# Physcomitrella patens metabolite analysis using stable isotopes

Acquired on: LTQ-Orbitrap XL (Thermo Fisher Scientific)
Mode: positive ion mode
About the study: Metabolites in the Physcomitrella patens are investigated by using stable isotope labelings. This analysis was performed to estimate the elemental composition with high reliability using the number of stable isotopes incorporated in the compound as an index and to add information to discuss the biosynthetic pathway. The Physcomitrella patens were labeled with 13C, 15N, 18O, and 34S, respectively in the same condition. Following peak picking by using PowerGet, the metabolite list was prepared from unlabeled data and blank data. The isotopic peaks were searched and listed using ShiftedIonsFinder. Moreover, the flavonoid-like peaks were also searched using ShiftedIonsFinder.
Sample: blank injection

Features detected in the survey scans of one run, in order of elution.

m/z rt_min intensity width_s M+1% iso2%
158.958 2.53 8.5e3 82 - -
158.964 2.53 7.0e3 39 - -
186.960 2.53 6.2e3 60 - -
158.005 2.53 5.3e3 70 - -
157.999 2.53 4.0e3 70 - -
158.006 2.53 3.8e3 39 - -
198.237 2.57 6.4e3 54 - -
372.066 2.57 6.3e3 323 - -
434.170 2.61 1.8e4 236 - -
312.016 2.65 4.4e3 82 - -
141.953 2.65 4.1e3 24 - -
281.248 2.65 3.9e3 63 - -
202.011 2.73 5.7e3 25 - -
436.167 2.73 4.0e3 66 - -
300.253 2.81 4.9e3 260 - -
176.921 2.85 4.4e3 41 - -
586.333 2.89 7.6e3 171 - -
278.233 2.89 4.6e3 323 - -
438.349 2.89 4.5e3 363 - -
194.139 2.89 4.3e3 240 - -
244.191 2.89 4.1e3 169 - -
208.191 2.93 2.6e4 485 12 -
255.243 2.93 4.2e3 74 - -
202.012 2.97 5.8e3 55 - -
348.347 2.97 4.6e3 164 - -
222.037 2.97 4.2e3 275 - -
205.987 3.10 4.5e3 27 - -
234.947 3.14 1.2e4 143 - -
559.314 3.18 4.2e3 140 - -
204.159 3.22 4.0e3 22 - -
288.217 3.22 3.9e3 27 - -
370.226 3.26 2.2e4 214 - -
284.942 3.26 5.9e3 116 - -
216.159 3.26 4.9e3 468 - -
478.279 3.31 1.5e4 200 - -
150.058 3.31 4.3e3 135 - -
158.964 3.35 3.8e3 20 - -
195.083 3.39 7.7e3 66 - -
374.063 3.39 5.9e3 374 - -
195.091 3.43 8.4e3 40 - -
186.954 3.43 5.8e3 18 - -
211.133 3.43 4.0e3 50 - -
324.217 3.47 2.9e4 668 - -
802.440 3.47 7.6e3 174 - -
435.169 3.52 4.4e3 167 - -
490.233 3.56 4.5e3 164 - -
232.984 3.60 1.4e4 38 - -
325.220 3.60 8.0e3 271 - -
232.970 3.60 4.5e3 70 - -
357.071 3.60 4.2e3 184 - -
318.887 3.64 3.8e3 61 - -
232.975 3.81 1.4e4 66 - -
186.953 3.81 6.4e3 38 - -
171.993 3.85 5.2e3 18 - -
406.139 3.89 3.8e3 118 - -
336.039 3.93 4.9e3 257 - -
206.022 3.98 4.0e3 54 - -
124.097 4.02 5.0e3 53 - -
310.053 4.06 5.7e3 73 - -
217.957 4.10 2.0e4 221 - -
204.985 4.10 1.7e4 400 - -
274.007 4.10 1.0e4 372 - -
236.975 4.10 6.1e3 186 - -
232.973 4.15 8.9e3 10 - -
451.260 4.15 7.1e3 218 - -
145.122 4.19 4.1e3 33 - -
232.976 4.23 1.0e4 61 - -
232.984 4.27 1.4e4 49 - -
141.953 4.27 4.0e3 28 - -
343.207 4.32 9.6e3 198 - -
231.988 4.36 4.2e3 61 - -
392.356 4.40 5.5e3 603 - -
185.117 4.40 5.1e3 181 - -
694.387 4.40 4.3e3 118 - -
111.020 4.40 3.9e3 15 - -
171.993 4.49 4.4e3 10 - -
282.963 4.53 3.8e3 303 - -
134.987 4.62 9.0e3 213 - -
198.237 4.66 6.6e3 160 - -
102.034 4.70 3.3e4 10 - -
143.997 4.70 2.8e4 10 - -
110.009 4.70 2.2e4 10 - -
213.018 4.70 1.6e4 10 - -
321.912 4.70 1.6e4 10 - -
362.938 4.70 1.4e4 10 - -
367.935 4.70 1.4e4 10 - -
130.965 4.70 1.1e4 13 - -
148.976 4.70 1.0e4 10 - -
293.917 4.70 9.2e3 10 - -
168.025 4.70 8.9e3 10 - -
140.962 4.70 8.6e3 85 - -
312.943 4.70 6.5e3 10 - -
252.048 4.70 5.3e3 187 - -
222.999 4.70 4.5e3 13 - -
223.118 4.70 4.1e3 217 - -
268.061 4.74 3.0e4 223 - -
190.979 4.74 7.0e3 10 - -
280.007 4.74 4.4e3 26 - -
209.024 4.79 2.1e4 188 - -
209.006 4.79 4.5e3 277 - -
578.373 4.79 4.4e3 26 - -
578.343 4.79 3.9e3 20 - -
205.026 4.79 3.8e3 123 - -
176.032 4.83 2.6e4 393 - -
232.022 4.83 1.3e4 245 - -
178.028 4.87 2.0e4 291 - -
370.226 4.87 1.9e4 31 - -
181.011 4.87 1.1e4 215 - -
802.440 4.87 7.9e3 26 - -
586.333 4.87 7.1e3 34 - -
254.009 4.87 4.6e3 228 - -
578.419 4.87 4.0e3 23 - -
443.215 4.91 7.4e3 330 - -
355.074 4.91 4.3e3 711 - -
393.291 4.91 3.8e3 100 - -
189.962 4.96 4.9e3 265 - -
206.022 4.96 4.3e3 141 - -
386.034 5.00 1.2e4 320 - -
205.030 5.00 4.3e3 179 - -
130.966 5.04 3.9e3 121 - -
195.084 5.13 1.5e4 34 - -
133.097 5.13 1.4e4 8 - -
478.279 5.13 1.2e4 28 - -
130.086 5.13 4.2e3 95 - -
249.939 5.13 3.9e3 134 - -
259.941 5.30 2.1e4 10 - -
277.009 5.30 4.9e3 188 - -
260.975 5.43 2.2e4 267 - -
232.985 5.43 1.3e4 59 - -
182.988 5.43 5.8e3 80 - -
251.054 5.43 5.0e3 208 - -
234.977 5.47 2.2e4 375 - -
232.976 5.47 1.1e4 18 - -
276.970 5.47 1.0e4 316 - -
286.238 5.47 4.5e3 774 - -
182.981 5.47 4.3e3 72 - -
559.314 5.56 4.1e3 15 - -
176.922 5.60 4.3e3 26 - -
141.952 5.60 3.8e3 100 - -
354.874 5.65 3.8e3 129 - -
232.989 5.73 4.3e3 41 - -
222.951 5.77 2.4e4 52 - -
150.112 5.77 1.3e4 10 - -
131.930 5.77 1.2e4 235 - -
134.045 5.77 1.1e4 10 - -
235.153 5.77 1.0e4 52 - -
224.948 5.77 7.5e3 126 - -
196.038 5.77 7.3e3 218 - -
149.940 5.77 4.9e3 85 - -
195.096 5.77 4.5e3 49 - -
184.933 5.77 4.5e3 41 - -
127.100 5.82 5.3e3 108 - -
258.983 5.82 4.1e3 85 - -
552.112 5.82 3.8e3 95 - -
234.959 5.86 3.9e3 46 - -
232.988 5.90 5.4e3 62 - -
578.373 5.90 3.9e3 18 - -
135.945 5.95 1.1e4 250 - -
293.038 5.95 4.4e3 121 - -
269.061 5.95 3.9e3 210 - -
217.957 6.03 1.8e4 82 - -
586.333 6.16 5.8e3 69 - -
195.092 6.25 8.2e3 26 - -
141.956 6.25 6.2e3 41 - -
195.080 6.25 5.3e3 26 - -
218.175 6.33 4.6e3 233 - -
252.011 6.38 1.2e4 243 - -
136.953 6.38 6.2e3 141 - -
270.154 6.38 5.3e3 15 - -
324.069 6.38 4.5e3 346 - -
229.032 6.38 4.4e3 136 - -
244.191 6.38 4.0e3 846 - -
195.098 6.38 3.9e3 31 - -
194.941 6.46 1.1e4 213 - -
152.128 6.50 1.3e4 535 - -
232.974 6.50 5.9e3 39 - -
195.082 6.50 5.5e3 71 - -
111.020 6.55 4.3e3 161 - -
127.039 6.55 4.3e3 135 - -
237.019 6.59 1.4e4 213 - -
478.279 6.63 9.9e3 75 - -
456.919 6.63 4.2e3 210 - -
189.958 6.72 4.9e3 185 - -
237.977 6.76 2.4e4 185 - -
146.938 6.76 6.4e3 123 - -
176.930 6.80 5.1e3 235 - -
207.969 6.80 4.8e3 113 - -
370.226 6.85 1.9e4 77 - -
245.045 6.85 1.6e4 167 - -
232.976 6.85 1.2e4 38 - -
255.030 6.85 8.0e3 198 - -
802.440 6.85 6.3e3 72 - -
232.988 6.85 4.8e3 23 - -
232.991 6.85 4.1e3 20 - -
234.959 6.85 3.9e3 44 - -
255.243 6.89 4.1e3 89 - -
118.943 6.93 2.1e4 139 - -
219.949 6.93 1.9e4 205 - -
163.940 6.93 1.2e4 225 - -
255.988 6.93 1.1e4 77 - -
251.050 6.93 8.6e3 195 - -
141.960 6.93 6.5e3 26 - -
202.144 6.93 5.8e3 125 - -
182.988 6.93 5.0e3 59 - -
176.959 6.93 5.0e3 203 - -
228.034 6.97 5.8e3 159 - -
321.012 6.97 3.9e3 136 - -
134.118 7.02 2.7e4 10 - -
237.959 7.06 1.1e4 66 - -
329.005 7.06 7.9e3 705 - -
337.884 7.06 7.2e3 267 - -
225.149 7.06 4.1e3 55 - -
265.006 7.10 3.0e4 22 - -
177.956 7.10 3.0e4 20 - -
205.969 7.10 2.3e4 27 - -
107.070 7.10 1.7e4 37 - -
218.982 7.10 1.1e4 17 - -
124.097 7.10 1.0e4 27 - -
282.999 7.10 8.8e3 572 - -
190.995 7.10 7.0e3 287 - -
163.061 7.10 5.6e3 27 - -
199.133 7.10 5.2e3 422 - -
217.162 7.10 5.1e3 862 - -
157.086 7.10 4.8e3 114 - -
193.989 7.10 4.8e3 15 - -
378.911 7.10 4.8e3 299 - -
195.095 7.10 4.4e3 78 - -
334.332 7.10 4.2e3 27 - -
188.630 7.10 4.2e3 514 - -
188.632 7.10 4.1e3 517 - -
131.950 7.10 4.0e3 20 - -
188.626 7.10 3.8e3 210 - -
163.977 7.14 3.3e4 25 - -
128.951 7.14 3.1e4 25 - -
190.029 7.14 2.6e4 20 - -
149.003 7.14 2.6e4 22 - -
187.964 7.14 1.9e4 27 - -
184.986 7.14 1.7e4 854 - -
190.988 7.14 1.5e4 20 - -
280.163 7.14 1.1e4 607 - -
235.169 7.14 1.0e4 615 - -
169.977 7.14 7.2e3 17 - -
126.971 7.14 6.6e3 25 - -
197.081 7.14 5.9e3 163 - -
332.887 7.14 4.2e3 25 - -
188.635 7.14 3.9e3 397 - -
227.164 7.14 3.9e3 176 - -
170.982 7.18 2.7e4 22 - -
318.907 7.18 1.7e4 22 - -
142.966 7.18 1.1e4 22 - -
216.967 7.18 8.9e3 22 - -
178.964 7.18 7.0e3 20 - -
300.087 7.18 6.8e3 25 - -
172.980 7.18 6.6e3 17 - -
181.029 7.18 6.6e3 22 - -
223.021 7.18 6.3e3 20 - -
277.881 7.18 5.2e3 22 - -
410.895 7.18 5.1e3 25 - -
284.267 7.18 4.6e3 624 - -
258.206 7.18 4.4e3 385 - -
326.254 7.18 4.4e3 104 - -
182.989 7.18 4.2e3 48 - -
299.258 7.18 4.1e3 91 - -
741.196 7.18 4.1e3 35 - -
211.097 7.22 1.4e4 328 - -
205.003 7.22 9.3e3 22 - -
164.984 7.22 8.7e3 30 - -
118.086 7.22 7.9e3 12 - -
150.058 7.22 6.2e3 32 - -
214.988 7.22 6.2e3 27 - -
212.008 7.22 5.4e3 20 - -
274.076 7.22 5.2e3 30 - -
357.071 7.22 4.2e3 333 - -
188.631 7.22 3.9e3 509 - -
164.030 7.26 1.7e4 27 - -
255.066 7.26 1.5e4 30 - -
269.045 7.26 1.2e4 30 - -
158.154 7.26 1.1e4 906 - -
173.978 7.26 1.0e4 25 - -
327.008 7.26 7.4e3 752 - -
155.029 7.26 6.0e3 27 - -
197.117 7.26 5.8e3 345 - -
198.222 7.26 5.6e3 17 - -
326.031 7.26 4.8e3 42 - -
209.042 7.26 3.9e3 20 - -
556.173 7.26 3.9e3 112 - -
195.026 7.30 3.3e4 35 - -
173.985 7.30 2.8e4 40 - -
332.120 7.30 1.0e4 586 - -
391.151 7.30 9.8e3 27 - -
168.983 7.30 7.7e3 40 - -
185.117 7.30 7.5e3 361 - -
171.102 7.30 6.8e3 594 - -
167.055 7.30 6.6e3 184 - -
232.976 7.30 6.3e3 22 - -
203.975 7.30 5.3e3 40 - -
188.626 7.30 4.4e3 471 - -
210.009 7.30 4.1e3 32 - -
419.316 7.30 3.9e3 32 - -
132.958 7.34 2.7e4 45 - -
223.040 7.34 1.3e4 45 - -
242.050 7.34 9.3e3 42 - -
315.093 7.34 6.4e3 623 - -
427.378 7.34 6.3e3 184 - -
198.221 7.34 6.1e3 53 - -
364.325 7.34 5.4e3 500 - -
227.053 7.34 5.3e3 22 - -
233.175 7.34 5.1e3 42 - -
189.967 7.34 5.0e3 47 - -
194.139 7.34 4.8e3 215 - -
218.139 7.34 4.1e3 493 - -
231.159 7.34 3.8e3 753 - -
310.016 7.39 8.2e3 823 - -
183.043 7.39 4.3e3 30 - -
210.054 7.43 1.1e4 40 - -
192.043 7.47 1.3e4 40 - -
259.061 7.51 3.0e4 45 - -
294.206 7.51 9.7e3 568 - -
167.032 7.51 7.8e3 25 - -
312.013 7.51 7.6e3 592 - -
190.975 7.51 7.2e3 40 - -
444.058 7.51 5.5e3 20 - -
318.887 7.51 4.2e3 45 - -
393.220 7.51 3.8e3 33 - -
208.058 7.55 7.6e3 33 - -
190.048 7.55 7.3e3 33 - -
694.387 7.55 7.1e3 36 - -
243.047 7.55 5.5e3 37 - -
237.150 7.55 5.3e3 28 - -
442.061 7.55 4.9e3 18 - -
211.952 7.55 4.5e3 25 - -
247.943 7.55 4.4e3 56 - -
228.046 7.55 4.3e3 33 - -
163.956 7.55 4.0e3 42 - -
552.111 7.60 8.4e3 33 - -
559.314 7.60 7.7e3 36 - -
550.114 7.60 6.2e3 33 - -
204.123 7.60 6.0e3 238 - -
316.188 7.60 5.6e3 31 - -
424.242 7.60 5.3e3 28 - -
197.980 7.60 4.1e3 90 - -
158.949 7.64 2.6e4 262 - -
802.440 7.64 1.8e4 28 - -
451.260 7.64 1.4e4 36 - -
345.204 7.64 5.7e3 28 - -
290.912 7.64 5.4e3 38 - -
184.003 7.64 5.1e3 53 - -
272.222 7.64 4.7e3 575 - -
667.368 7.64 4.1e3 20 - -
222.170 7.64 3.8e3 37 - -
219.001 7.68 2.3e4 33 - -
176.032 7.68 2.2e4 79 - -
270.004 7.68 2.2e4 47 - -
343.207 7.68 1.9e4 36 - -
586.333 7.68 1.4e4 36 - -
775.421 7.68 9.5e3 25 - -
130.008 7.68 5.2e3 64 - -
404.817 7.68 5.0e3 56 - -
354.874 7.68 4.8e3 64 - -
282.963 7.68 4.8e3 23 - -
554.108 7.68 4.7e3 20 - -
347.298 7.68 4.1e3 478 - -
318.185 7.68 3.9e3 18 - -
370.226 7.72 3.5e4 38 10 -
478.279 7.72 2.1e4 41 - -
235.153 7.72 1.9e4 38 - -
299.913 7.72 9.4e3 43 - -
297.015 7.72 8.9e3 36 - -
276.897 7.72 8.3e3 33 - -
127.100 7.72 7.3e3 46 - -
350.916 7.72 6.8e3 36 - -
294.863 7.72 6.5e3 146 - -
336.039 7.72 5.6e3 213 - -
258.886 7.72 5.6e3 26 - -
186.993 7.72 5.4e3 53 - -
395.901 7.72 5.0e3 85 - -
484.932 7.72 5.0e3 26 - -
383.908 7.72 5.0e3 141 - -
532.295 7.72 4.5e3 25 - -
311.030 7.72 4.0e3 53 - -
579.130 7.72 4.0e3 18 - -
184.933 7.72 3.8e3 30 - -
278.233 7.72 3.8e3 353 - -
237.977 7.77 3.5e4 273 - -
246.996 7.77 1.3e4 146 - -
277.009 7.77 7.3e3 38 - -
281.001 7.77 7.1e3 98 - -
309.889 7.77 5.9e3 28 - -
332.905 7.77 5.9e3 38 - -
196.097 7.77 4.6e3 199 - -
316.285 7.77 4.4e3 539 - -
255.004 7.77 3.8e3 92 - -
320.874 7.77 3.8e3 26 - -
204.985 7.81 1.7e4 149 - -
280.004 7.81 1.4e4 92 - -
196.129 7.81 4.6e3 110 - -
577.133 7.81 4.2e3 23 - -
386.034 7.85 1.1e4 304 - -
149.961 7.85 9.4e3 26 - -
208.980 7.85 6.1e3 286 - -
